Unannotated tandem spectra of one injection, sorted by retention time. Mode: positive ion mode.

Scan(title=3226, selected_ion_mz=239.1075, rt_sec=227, x=[98.980, 69.069, 86.100, 152.073], rel=[1000, 141, 141, 71])

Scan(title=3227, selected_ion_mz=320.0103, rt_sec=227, x=[74.931, 116.071, 191.992, 210.005, 238.009, 51.982, 56.968, 61.013, 72.969, 81.999], rel=[1000, 1000, 1000, 1000, 1000, 500, 500, 500, 500, 500])

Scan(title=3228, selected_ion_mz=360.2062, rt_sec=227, x=[256.977, 184.950, 70.068, 120.084, 210.982, 213.122, 228.989, 301.020, 182.985, 214.960], rel=[1000, 470, 376, 282, 282, 282, 282, 282, 188, 188])

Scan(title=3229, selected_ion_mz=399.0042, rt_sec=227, x=[316.995, 338.983, 266.953, 244.973, 226.957, 236.939, 184.954, 278.956, 308.958, 194.932], rel=[1000, 980, 773, 716, 481, 481, 361, 361, 361, 241])

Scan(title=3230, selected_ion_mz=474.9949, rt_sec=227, x=[384.971, 342.959, 266.960, 340.931, 360.951, 414.972, 128.827, 132.147, 166.103, 216.955], rel=[1000, 750, 500, 500, 500, 500, 250, 250, 250, 250])

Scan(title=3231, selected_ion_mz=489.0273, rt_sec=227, x=[112.058, 429.002, 113.057, 114.054, 245.103, 338.978, 356.987, 62.981, 85.074, 115.092], rel=[1000, 813, 435, 174, 174, 174, 174, 87, 87, 87])

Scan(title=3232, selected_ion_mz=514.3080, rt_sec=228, x=[339.252, 113.057, 268.190, 69.073, 85.105, 87.000, 112.052, 116.846, 121.087, 134.948], rel=[1000, 667, 667, 333, 333, 333, 333, 333, 333, 333])

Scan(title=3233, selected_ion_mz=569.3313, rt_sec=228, x=[327.299, 155.016, 339.247, 360.797, 415.952, 47.951, 98.962, 157.807, 227.955, 342.899], rel=[1000, 667, 667, 667, 667, 333, 333, 333, 333, 333])

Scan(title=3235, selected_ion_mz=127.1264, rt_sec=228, x=[43.030, 85.078, 41.041, 68.059, 59.049, 70.087, 82.052, 40.924, 41.999, 44.050], rel=[1000, 750, 500, 500, 250, 250, 250, 214, 214, 214])

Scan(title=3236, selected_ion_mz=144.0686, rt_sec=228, x=[102.968, 58.976, 75.946, 70.069, 80.054, 98.099, 43.016, 43.967, 55.057, 56.053], rel=[1000, 750, 750, 500, 500, 500, 250, 250, 250, 250])

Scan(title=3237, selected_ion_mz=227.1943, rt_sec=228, x=[70.067, 114.096, 157.138, 112.082, 72.088, 98.097, 102.974, 113.007, 142.036, 154.935], rel=[1000, 441, 319, 255, 128, 128, 128, 128, 128, 128])

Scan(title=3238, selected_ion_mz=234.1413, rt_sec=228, x=[111.045, 155.077, 191.163, 45.034, 173.086, 55.054, 83.054, 112.079, 130.069, 148.116], rel=[1000, 686, 686, 412, 412, 274, 274, 274, 274, 274])

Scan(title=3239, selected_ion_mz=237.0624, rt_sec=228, x=[125.076, 56.051, 84.049, 108.049, 80.049, 124.004, 137.036, 45.019, 62.954, 73.074], rel=[1000, 313, 313, 313, 209, 209, 209, 104, 104, 104])

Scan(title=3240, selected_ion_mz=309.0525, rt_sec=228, x=[59.062, 42.037, 170.069, 58.067, 107.071, 113.078, 118.909, 128.988, 139.937, 142.996], rel=[1000, 500, 500, 250, 250, 250, 250, 250, 250, 250])

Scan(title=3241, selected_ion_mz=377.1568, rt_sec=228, x=[226.959, 377.160, 256.975, 172.946, 184.958, 198.971, 244.975, 275.118, 316.995, 51.969], rel=[1000, 1000, 600, 400, 400, 400, 400, 400, 400, 200])

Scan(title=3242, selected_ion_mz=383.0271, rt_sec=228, x=[250.975, 292.989, 210.021, 322.994, 210.988, 220.967, 228.994, 70.017, 83.089, 168.986], rel=[1000, 1000, 750, 750, 500, 500, 500, 250, 250, 250])

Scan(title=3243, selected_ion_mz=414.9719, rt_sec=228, x=[256.979, 250.986, 282.926, 353.004, 73.068, 80.093, 98.979, 112.062, 113.838, 119.004], rel=[1000, 667, 667, 667, 333, 333, 333, 333, 333, 333])

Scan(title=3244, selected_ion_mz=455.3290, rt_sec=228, x=[134.052, 294.297, 322.287, 88.038, 125.116, 191.076, 265.266, 55.057, 70.981, 74.024], rel=[1000, 1000, 750, 500, 500, 500, 500, 250, 250, 250])

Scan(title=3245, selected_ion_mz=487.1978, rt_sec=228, x=[112.053, 244.101], rel=[1000, 101])

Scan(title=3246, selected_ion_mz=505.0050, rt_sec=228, x=[444.977, 112.052, 354.942, 384.957, 244.103, 402.962, 64.039, 105.044, 106.990, 172.124], rel=[1000, 619, 508, 460, 225, 150, 75, 75, 75, 75])

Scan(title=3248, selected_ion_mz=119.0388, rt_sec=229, x=[59.050, 69.036, 112.044, 40.958, 43.057, 46.068, 49.036, 52.040, 53.023, 56.054], rel=[1000, 500, 500, 428, 428, 428, 428, 428, 428, 428])

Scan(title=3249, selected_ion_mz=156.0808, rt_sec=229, x=[110.072, 83.063, 72.082, 91.058, 93.045, 118.071, 56.057, 56.964, 72.936, 82.053], rel=[1000, 591, 355, 355, 355, 355, 237, 237, 237, 237])

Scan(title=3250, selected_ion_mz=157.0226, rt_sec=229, x=[98.976, 54.987, 71.953, 74.934, 110.076, 111.077], rel=[1000, 314, 149, 74, 74, 74])

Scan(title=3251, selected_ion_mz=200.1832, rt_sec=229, x=[154.046, 98.976, 118.068, 119.076, 91.056, 54.985, 137.020], rel=[1000, 935, 749, 707, 167, 53, 45])

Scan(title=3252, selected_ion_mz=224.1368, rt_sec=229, x=[119.076, 98.976, 154.044, 118.071, 136.065, 100.976, 117.062, 224.139, 54.991, 56.985], rel=[1000, 795, 752, 686, 175, 117, 117, 117, 58, 58])

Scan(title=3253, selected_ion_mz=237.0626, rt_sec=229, x=[125.074, 84.046, 56.049, 108.046, 126.030, 41.039, 107.049, 123.045, 220.145, 54.986], rel=[1000, 948, 234, 234, 234, 156, 156, 156, 156, 78])

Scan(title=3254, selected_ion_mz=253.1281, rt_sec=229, x=[120.084, 128.991, 60.049, 100.998, 132.084, 56.967, 101.997, 103.057, 166.090, 42.033], rel=[1000, 363, 218, 218, 218, 145, 145, 145, 145, 73])

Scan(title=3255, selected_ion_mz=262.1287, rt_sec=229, x=[98.069, 142.036, 46.063, 57.048, 95.049, 98.973, 102.973, 119.053, 123.056, 147.049], rel=[1000, 506, 253, 253, 253, 253, 253, 253, 253, 253])

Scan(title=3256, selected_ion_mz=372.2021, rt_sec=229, x=[87.044, 198.979, 129.055, 271.008, 70.069, 103.042, 150.021, 175.102, 199.967, 226.959], rel=[1000, 394, 296, 296, 197, 197, 197, 197, 197, 197])

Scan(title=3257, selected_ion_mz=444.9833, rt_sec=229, x=[312.933, 384.957, 341.022, 354.958, 73.048, 74.944, 98.069, 127.124, 147.073, 154.939], rel=[1000, 256, 170, 170, 85, 85, 85, 85, 85, 85])

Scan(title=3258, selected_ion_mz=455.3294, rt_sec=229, x=[294.287, 134.050, 256.968, 88.042, 109.102, 173.064, 191.082, 265.271, 322.292, 74.025], rel=[1000, 379, 171, 114, 114, 114, 114, 114, 114, 57])

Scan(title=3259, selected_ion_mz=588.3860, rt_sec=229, x=[311.277, 101.076, 216.104, 198.094, 199.086, 294.297, 303.148, 321.153, 459.382, 466.952], rel=[1000, 545, 545, 364, 364, 364, 364, 364, 364, 364])

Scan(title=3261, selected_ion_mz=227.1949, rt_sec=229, x=[70.067, 114.098, 126.025, 72.046, 103.014, 157.135, 58.066, 71.076, 84.079, 85.004], rel=[1000, 800, 600, 400, 400, 400, 200, 200, 200, 200])

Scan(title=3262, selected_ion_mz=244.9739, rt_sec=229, x=[113.058, 112.053, 102.041, 142.036, 102.970, 154.937, 70.069, 114.039, 80.051, 85.015], rel=[1000, 657, 596, 523, 373, 247, 162, 162, 130, 130])

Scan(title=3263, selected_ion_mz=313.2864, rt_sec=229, x=[95.095, 112.049, 136.065, 154.946, 198.987, 199.985, 45.047, 57.071, 70.065, 71.087], rel=[1000, 1000, 1000, 1000, 1000, 1000, 500, 500, 500, 500])

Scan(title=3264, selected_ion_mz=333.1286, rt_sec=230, x=[333.125, 199.981, 203.964, 215.096, 229.077, 59.048, 111.047, 130.141, 136.069, 160.954], rel=[1000, 322, 322, 322, 322, 161, 161, 161, 161, 161])

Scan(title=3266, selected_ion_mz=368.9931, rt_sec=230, x=[214.963, 286.990, 236.945, 98.979, 198.967, 226.969, 308.980, 172.950, 238.009, 256.973], rel=[1000, 667, 359, 178, 178, 143, 143, 107, 107, 107])

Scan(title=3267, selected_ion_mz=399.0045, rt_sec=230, x=[316.993, 338.983, 266.960, 226.959, 236.943, 286.985, 308.970, 184.950, 244.982, 198.969], rel=[1000, 713, 685, 614, 416, 416, 333, 250, 250, 166])

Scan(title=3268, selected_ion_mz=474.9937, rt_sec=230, x=[342.948, 354.951, 256.977, 384.943, 414.966, 244.973, 270.931, 316.993, 432.988, 48.959], rel=[1000, 569, 342, 342, 342, 228, 228, 228, 228, 114])

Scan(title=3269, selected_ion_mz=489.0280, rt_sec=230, x=[428.996, 338.962, 356.979, 368.990, 298.077, 388.029, 89.058, 181.157, 193.901, 229.166], rel=[1000, 905, 477, 477, 318, 318, 159, 159, 159, 159])

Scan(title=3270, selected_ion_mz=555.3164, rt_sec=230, x=[313.286, 155.016, 393.246, 239.246, 317.081, 85.105, 95.088, 109.026, 338.960, 401.313], rel=[1000, 924, 238, 190, 143, 95, 95, 95, 95, 95])

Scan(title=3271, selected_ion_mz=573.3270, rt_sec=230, x=[313.291, 155.021, 335.082, 393.257, 401.305, 555.316, 314.289, 383.296, 450.989, 537.319], rel=[1000, 153, 92, 92, 92, 92, 61, 61, 61, 61])

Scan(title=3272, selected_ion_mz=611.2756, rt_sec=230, x=[611.284, 356.082, 313.298, 281.054, 355.091, 393.257, 110.850, 146.839, 221.103, 222.094], rel=[1000, 688, 423, 317, 317, 212, 106, 106, 106, 106])

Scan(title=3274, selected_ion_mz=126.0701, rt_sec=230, x=[84.998, 41.005, 69.011, 81.049, 83.991, 109.046, 40.023, 43.067, 43.971, 51.974], rel=[1000, 500, 500, 500, 500, 500, 428, 428, 428, 428])

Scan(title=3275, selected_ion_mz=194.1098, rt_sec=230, x=[57.071, 124.058, 56.048, 56.969, 59.041, 61.030, 82.071, 83.062, 83.975, 93.055], rel=[1000, 1000, 500, 500, 500, 500, 500, 500, 500, 500])

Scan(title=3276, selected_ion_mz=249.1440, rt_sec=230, x=[56.967, 98.978, 131.053, 79.062, 84.061, 85.032, 86.038, 92.116, 100.091, 100.973], rel=[1000, 1000, 667, 333, 333, 333, 333, 333, 333, 333])

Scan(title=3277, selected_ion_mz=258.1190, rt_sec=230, x=[126.069, 98.978, 155.033], rel=[1000, 541, 93])

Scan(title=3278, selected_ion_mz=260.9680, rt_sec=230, x=[98.979, 126.072, 102.971, 99.978, 141.046, 58.905, 82.996, 86.008, 100.986, 111.005], rel=[1000, 469, 352, 235, 235, 117, 117, 117, 117, 117])

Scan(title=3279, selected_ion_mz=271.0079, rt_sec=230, x=[152.078, 128.988, 100.994, 56.964, 198.977, 134.065, 176.104, 219.091, 149.074, 98.979], rel=[1000, 761, 524, 289, 276, 249, 220, 148, 119, 89])

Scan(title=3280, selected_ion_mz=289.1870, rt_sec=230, x=[100.046, 152.078, 112.056, 128.991, 134.069, 154.935, 156.067, 176.102, 187.062, 57.037], rel=[1000, 1000, 667, 667, 667, 667, 667, 667, 667, 333])

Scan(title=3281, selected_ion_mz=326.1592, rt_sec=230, x=[194.112], rel=[1000])

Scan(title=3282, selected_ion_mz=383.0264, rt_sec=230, x=[194.114, 250.977, 293.001, 323.011, 66.916, 161.795, 220.963, 45.991, 53.018, 95.010], rel=[1000, 1000, 750, 750, 500, 500, 500, 250, 250, 250])

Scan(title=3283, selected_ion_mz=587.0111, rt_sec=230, x=[466.970, 526.986, 47.899, 50.033, 71.981, 127.065, 169.989, 174.998, 292.982, 296.016], rel=[1000, 400, 200, 200, 200, 200, 200, 200, 200, 200])

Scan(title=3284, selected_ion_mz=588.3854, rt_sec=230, x=[311.271, 155.017, 216.103, 234.118, 317.078, 372.301, 424.991, 466.976, 535.307, 553.284], rel=[1000, 111, 111, 111, 111, 111, 111, 111, 111, 111])

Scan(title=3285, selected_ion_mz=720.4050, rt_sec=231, x=[720.405, 104.025, 311.289, 588.368, 640.886, 665.322, 93.865, 120.024, 127.970, 160.917], rel=[1000, 402, 402, 402, 402, 402, 201, 201, 201, 201])

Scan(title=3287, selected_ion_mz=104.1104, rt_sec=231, x=[58.066, 60.085, 45.036, 44.051, 59.073, 56.051, 43.021, 63.004, 77.031, 40.018], rel=[1000, 929, 556, 212, 212, 141, 71, 71, 71, 61])

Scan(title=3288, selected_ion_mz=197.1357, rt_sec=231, x=[151.128, 82.069, 197.137, 58.068, 142.959, 152.067, 56.965, 70.069, 110.069, 125.003], rel=[1000, 349, 106, 80, 80, 80, 53, 53, 53, 53])

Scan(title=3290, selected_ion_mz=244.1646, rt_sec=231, x=[85.032, 112.055, 83.050], rel=[1000, 415, 78])

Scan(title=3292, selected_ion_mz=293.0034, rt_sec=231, x=[135.005, 257.049, 98.982, 122.076, 154.938, 160.954, 59.059, 106.873, 162.027, 191.029], rel=[1000, 750, 500, 500, 500, 500, 250, 250, 250, 250])

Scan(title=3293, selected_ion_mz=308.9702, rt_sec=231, x=[59.062, 194.934, 98.979, 42.035, 128.991, 170.069, 203.972, 236.945, 68.058, 79.909], rel=[1000, 483, 362, 241, 241, 241, 241, 241, 121, 121])

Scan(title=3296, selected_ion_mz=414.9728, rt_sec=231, x=[256.977, 198.969, 214.962, 226.967, 270.919, 286.980, 68.887, 124.026, 124.973, 232.986], rel=[1000, 339, 339, 339, 339, 339, 169, 169, 169, 169])

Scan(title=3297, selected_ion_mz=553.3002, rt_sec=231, x=[155.015, 219.218, 311.271, 121.109, 69.069, 95.088, 135.119, 176.825, 237.226, 249.101], rel=[1000, 1000, 1000, 667, 333, 333, 333, 333, 333, 333])

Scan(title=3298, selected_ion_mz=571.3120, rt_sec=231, x=[311.266, 450.989, 481.010, 155.012, 237.224, 391.247, 420.965, 153.112, 197.900, 219.226], rel=[1000, 241, 241, 161, 161, 161, 161, 80, 80, 80])

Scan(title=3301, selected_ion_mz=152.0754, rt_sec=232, x=[107.075, 152.076, 135.033, 106.073, 110.042, 134.066, 82.043, 92.051], rel=[1000, 172, 148, 119, 119, 89, 59, 59])

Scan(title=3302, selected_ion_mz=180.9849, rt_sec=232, x=[98.979, 54.986, 71.953], rel=[1000, 83, 42])

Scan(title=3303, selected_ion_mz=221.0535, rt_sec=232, x=[98.979, 54.985, 71.953], rel=[1000, 54, 54])

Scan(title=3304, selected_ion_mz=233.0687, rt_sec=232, x=[74.062, 146.026, 173.045, 85.030, 86.097, 98.982, 56.047, 127.032, 132.106, 154.937], rel=[1000, 193, 193, 145, 145, 145, 96, 96, 96, 96])

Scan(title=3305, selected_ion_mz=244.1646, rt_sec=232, x=[85.030, 112.053, 83.050], rel=[1000, 195, 68])

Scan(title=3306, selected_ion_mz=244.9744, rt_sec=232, x=[85.031, 142.037, 86.033, 102.972, 154.933, 112.053, 83.054, 102.046, 114.040, 70.068], rel=[1000, 392, 341, 247, 163, 134, 94, 75, 75, 56])

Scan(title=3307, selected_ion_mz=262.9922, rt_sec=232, x=[85.031, 70.065, 86.033, 104.993, 232.083, 73.067, 78.987, 97.070, 100.993, 113.058], rel=[1000, 667, 667, 667, 667, 333, 333, 333, 333, 333])

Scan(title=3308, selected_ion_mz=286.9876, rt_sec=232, x=[154.938, 214.964, 198.965, 196.948, 98.980, 172.949, 112.925, 184.142, 125.112, 128.099], rel=[1000, 959, 604, 350, 202, 202, 151, 101, 50, 50])

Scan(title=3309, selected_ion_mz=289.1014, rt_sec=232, x=[100.040, 289.102, 57.033, 138.064, 141.023, 154.933, 171.060, 189.950, 198.961, 200.962], rel=[1000, 1000, 667, 667, 667, 667, 667, 667, 667, 667])

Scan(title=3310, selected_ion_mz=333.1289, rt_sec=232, x=[333.132, 44.916, 78.910, 96.873, 98.984, 138.976, 151.883, 166.928, 173.090, 180.982], rel=[1000, 333, 333, 333, 333, 333, 333, 333, 333, 333])

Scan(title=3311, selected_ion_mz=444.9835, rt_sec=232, x=[312.934, 384.962, 73.048, 330.939, 354.952, 59.060, 64.064, 200.964, 207.123, 219.948], rel=[1000, 293, 195, 195, 195, 98, 98, 98, 98, 98])

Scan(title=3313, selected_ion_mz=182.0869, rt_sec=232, x=[98.980, 99.981, 82.999, 91.056, 71.955, 111.010, 54.986, 119.053, 136.078, 97.053], rel=[1000, 472, 349, 231, 169, 169, 102, 102, 102, 68])

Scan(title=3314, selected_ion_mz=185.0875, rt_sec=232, x=[102.969, 112.007, 84.002, 58.981, 98.977, 83.000, 102.012, 111.007, 112.924, 43.021], rel=[1000, 342, 261, 193, 193, 116, 116, 116, 116, 77])

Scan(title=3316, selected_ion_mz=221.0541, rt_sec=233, x=[59.063, 98.977, 113.025, 130.066, 157.078, 162.097, 70.910, 83.015, 116.971, 131.074], rel=[1000, 1000, 1000, 1000, 1000, 1000, 500, 500, 500, 500])

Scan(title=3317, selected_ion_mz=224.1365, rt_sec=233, x=[100.974, 136.065, 206.121, 84.080, 98.979, 144.049, 178.090, 188.118, 41.053, 73.009], rel=[1000, 1000, 1000, 667, 667, 667, 667, 667, 333, 333])

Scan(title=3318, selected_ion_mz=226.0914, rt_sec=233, x=[110.073, 102.971, 84.002, 57.070, 79.060, 83.065, 95.063, 101.009, 102.015, 111.010], rel=[1000, 540, 275, 137, 137, 137, 137, 137, 137, 137])

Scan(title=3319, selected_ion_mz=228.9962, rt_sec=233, x=[116.074, 86.097, 183.098, 70.069, 146.923, 138.966, 74.939, 84.007, 40.963, 44.038], rel=[1000, 950, 588, 471, 471, 353, 235, 235, 118, 118])

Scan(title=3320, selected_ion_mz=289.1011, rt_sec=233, x=[289.100, 156.941, 98.977, 154.942, 231.087, 46.065, 56.967, 59.894, 61.088, 100.043], rel=[1000, 450, 300, 300, 300, 150, 150, 150, 150, 150])

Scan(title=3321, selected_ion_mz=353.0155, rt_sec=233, x=[198.984, 220.964, 292.981, 271.002, 59.061, 135.007, 210.981, 214.116, 216.996, 230.152], rel=[1000, 472, 472, 354, 236, 236, 236, 236, 236, 236])

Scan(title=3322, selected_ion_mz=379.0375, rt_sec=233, x=[77.100, 112.053, 198.965, 214.966, 301.030, 319.012, 60.040, 62.933, 74.060, 84.082], rel=[1000, 1000, 1000, 1000, 1000, 1000, 500, 500, 500, 500])

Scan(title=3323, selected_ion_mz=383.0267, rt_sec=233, x=[292.989, 250.979, 323.003, 203.983, 210.985, 220.962, 301.022, 341.017, 47.019, 54.951], rel=[1000, 750, 750, 500, 500, 500, 500, 500, 250, 250])

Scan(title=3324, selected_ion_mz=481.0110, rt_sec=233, x=[360.962, 306.979, 308.964, 50.908, 96.954, 117.918, 132.135, 193.973, 221.073, 250.972], rel=[1000, 667, 667, 333, 333, 333, 333, 333, 333, 333])

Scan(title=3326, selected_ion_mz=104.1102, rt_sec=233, x=[60.084, 58.068, 45.035, 44.054, 104.108, 43.019, 59.080], rel=[1000, 554, 312, 173, 173, 43, 43])

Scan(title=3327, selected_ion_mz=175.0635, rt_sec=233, x=[70.067, 98.065, 130.066, 132.046, 56.045, 58.069, 59.049, 71.050, 71.954, 72.082], rel=[1000, 326, 326, 326, 163, 163, 163, 163, 163, 163])

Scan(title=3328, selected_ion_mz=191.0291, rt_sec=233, x=[56.051, 61.010, 98.978, 118.068, 57.033, 104.059, 42.035, 63.977, 87.019, 89.095], rel=[1000, 684, 410, 410, 274, 274, 137, 137, 137, 137])

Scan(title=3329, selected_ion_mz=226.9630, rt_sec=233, x=[84.082, 57.034, 85.000, 98.980, 103.008, 110.075, 126.027, 154.935, 210.084, 44.049], rel=[1000, 667, 667, 667, 667, 667, 667, 667, 667, 333])

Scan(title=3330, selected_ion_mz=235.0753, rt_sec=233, x=[83.001, 98.976, 101.011, 111.045, 113.009, 115.032, 139.027, 156.079, 178.150, 43.017], rel=[1000, 1000, 1000, 1000, 1000, 1000, 1000, 1000, 1000, 500])

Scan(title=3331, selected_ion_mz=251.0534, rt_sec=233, x=[98.976, 223.981, 131.004, 196.972, 128.986, 56.052, 59.052, 61.012, 112.995, 191.021], rel=[1000, 509, 360, 360, 216, 144, 144, 144, 144, 144])

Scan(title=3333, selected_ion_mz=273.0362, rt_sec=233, x=[98.978, 152.078, 200.992, 214.005, 57.053, 102.048, 111.079, 113.027, 116.073, 120.964], rel=[1000, 600, 400, 400, 200, 200, 200, 200, 200, 200])

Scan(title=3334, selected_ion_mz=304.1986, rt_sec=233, x=[86.099, 74.062, 191.111, 69.073, 113.063, 142.131, 187.156, 56.049, 85.030, 92.975], rel=[1000, 286, 215, 143, 143, 143, 143, 72, 72, 72])

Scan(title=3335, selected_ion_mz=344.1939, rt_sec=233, x=[98.985, 72.081, 116.076, 57.070, 172.946, 242.993, 327.103, 62.041, 70.069, 84.083], rel=[1000, 827, 306, 153, 153, 153, 153, 76, 76, 76])

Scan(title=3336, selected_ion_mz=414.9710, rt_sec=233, x=[256.979, 270.919, 98.993, 152.022, 170.957, 187.997, 196.978, 198.090, 198.975, 243.199], rel=[1000, 244, 122, 122, 122, 122, 122, 122, 122, 122])

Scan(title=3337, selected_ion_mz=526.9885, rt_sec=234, x=[466.967, 256.979, 285.242, 312.940, 326.986, 394.950, 467.094, 88.044, 91.127, 93.973], rel=[1000, 400, 400, 400, 400, 400, 400, 200, 200, 200])

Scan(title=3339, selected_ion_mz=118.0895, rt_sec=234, x=[58.069, 91.058, 59.078, 42.036, 55.057, 56.054, 65.042, 72.082, 76.930, 90.042], rel=[1000, 310, 248, 62, 62, 62, 62, 62, 62, 62])

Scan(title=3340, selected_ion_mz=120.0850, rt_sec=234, x=[77.040, 103.057, 91.056, 120.086, 53.039, 102.049, 51.023, 105.052, 118.068, 93.073], rel=[1000, 929, 345, 95, 77, 66, 64, 46, 44, 42])

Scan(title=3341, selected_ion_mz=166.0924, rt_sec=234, x=[120.084, 103.058, 93.073, 77.041, 79.056], rel=[1000, 525, 60, 55, 44])

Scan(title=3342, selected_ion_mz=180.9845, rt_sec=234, x=[98.978, 120.084, 103.057, 54.987, 71.953], rel=[1000, 384, 148, 75, 42])

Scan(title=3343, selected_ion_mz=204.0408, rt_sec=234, x=[98.979, 102.970, 67.981, 71.954, 65.968, 54.986, 56.965, 144.977, 186.027, 190.028], rel=[1000, 220, 174, 166, 111, 109, 72, 54, 54, 54])

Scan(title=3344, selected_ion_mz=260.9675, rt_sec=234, x=[98.978, 72.083, 84.047, 71.955, 144.070, 67.058, 67.979, 91.046, 99.985, 100.974], rel=[1000, 580, 348, 232, 232, 116, 116, 116, 116, 116])

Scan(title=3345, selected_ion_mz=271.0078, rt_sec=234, x=[128.988, 198.987, 152.072, 120.083, 100.994, 98.980, 134.066, 56.966, 175.095, 176.096], rel=[1000, 653, 478, 339, 295, 236, 236, 177, 177, 177])

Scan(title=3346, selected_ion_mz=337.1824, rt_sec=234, x=[198.099, 216.114, 122.074, 182.088, 154.089, 78.987, 81.048, 109.068, 128.996, 204.040], rel=[1000, 441, 367, 135, 83, 42, 42, 42, 42, 42])

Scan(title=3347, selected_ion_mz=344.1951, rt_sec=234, x=[72.082, 116.073, 198.096, 98.989, 242.993, 198.983, 216.114, 88.042, 122.073, 130.051], rel=[1000, 203, 203, 162, 162, 122, 122, 81, 81, 81])

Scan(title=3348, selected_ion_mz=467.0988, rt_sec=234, x=[467.097, 376.042, 320.035, 375.034, 302.023, 407.074, 449.081, 72.084, 91.939, 111.001], rel=[1000, 198, 154, 123, 61, 61, 61, 31, 31, 31])

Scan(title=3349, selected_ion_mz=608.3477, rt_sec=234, x=[608.347, 467.109, 495.262, 572.162, 41.972, 124.948, 201.969, 204.092, 215.858, 219.093], rel=[1000, 213, 170, 85, 43, 43, 43, 43, 43, 43])

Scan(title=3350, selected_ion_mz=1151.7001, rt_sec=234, x=[1151.691, 608.347, 1092.149, 41.026, 51.058, 60.042, 71.101, 74.051, 132.096, 171.857], rel=[1000, 452, 226, 113, 113, 113, 113, 113, 113, 113])

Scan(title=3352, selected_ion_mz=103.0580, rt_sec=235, x=[77.042, 51.025, 103.058, 53.039], rel=[1000, 347, 105, 67])

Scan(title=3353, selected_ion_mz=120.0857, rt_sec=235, x=[77.041, 103.058, 91.057, 53.041, 120.084, 51.024, 105.048], rel=[1000, 842, 358, 81, 76, 47, 44])

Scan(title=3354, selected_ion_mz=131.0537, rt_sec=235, x=[77.040, 103.057, 91.056, 53.039, 120.086, 105.048, 51.025, 102.052, 50.016, 118.063], rel=[1000, 798, 586, 183, 95, 88, 77, 77, 46, 46])

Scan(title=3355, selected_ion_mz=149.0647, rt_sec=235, x=[103.058, 77.038, 79.055, 65.039, 93.074, 91.058, 121.041, 53.041, 51.021, 78.051], rel=[1000, 522, 452, 416, 272, 148, 148, 89, 59, 59])

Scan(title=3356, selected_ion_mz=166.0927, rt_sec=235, x=[120.089, 103.058, 93.073, 77.041, 79.057, 91.057], rel=[1000, 914, 129, 115, 85, 64])

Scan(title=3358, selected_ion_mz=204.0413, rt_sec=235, x=[118.069, 67.981, 143.078, 56.966, 190.022, 158.033, 146.066, 144.087, 65.969, 91.057], rel=[1000, 658, 327, 300, 291, 239, 216, 150, 142, 142])

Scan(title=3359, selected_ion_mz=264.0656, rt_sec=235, x=[67.983, 204.040, 176.044, 147.017, 190.024, 98.980, 186.027, 56.966, 160.048, 81.997], rel=[1000, 707, 471, 470, 412, 379, 375, 228, 166, 136])

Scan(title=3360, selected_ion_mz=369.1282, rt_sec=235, x=[204.042, 147.015, 186.027, 176.046, 222.050, 67.983, 56.965, 369.125, 120.084, 160.048], rel=[1000, 111, 103, 81, 79, 72, 69, 59, 59, 46])

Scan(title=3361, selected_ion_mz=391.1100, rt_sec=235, x=[204.040, 391.111, 149.031, 300.051, 176.044, 147.017, 186.027, 67.984, 120.080, 244.037], rel=[1000, 796, 166, 151, 150, 148, 120, 97, 97, 97])

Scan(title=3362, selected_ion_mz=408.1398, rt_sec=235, x=[243.054, 204.040, 363.117, 261.059], rel=[1000, 114, 61, 51])

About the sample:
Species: Homo sapiens
Mass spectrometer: ABI Sciex 6600 TripleTOF
Genotype: wild type
Strain: MCF-7
Material: breast cancer cells
Run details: chromatography: Reversed phase; ACQUITY UPLC BEH Amide (100 x 2.1mm,1.7um)
Dataset: Untargeted metabolomic profile in control and YEATS4 knockdown MCF-7 cells
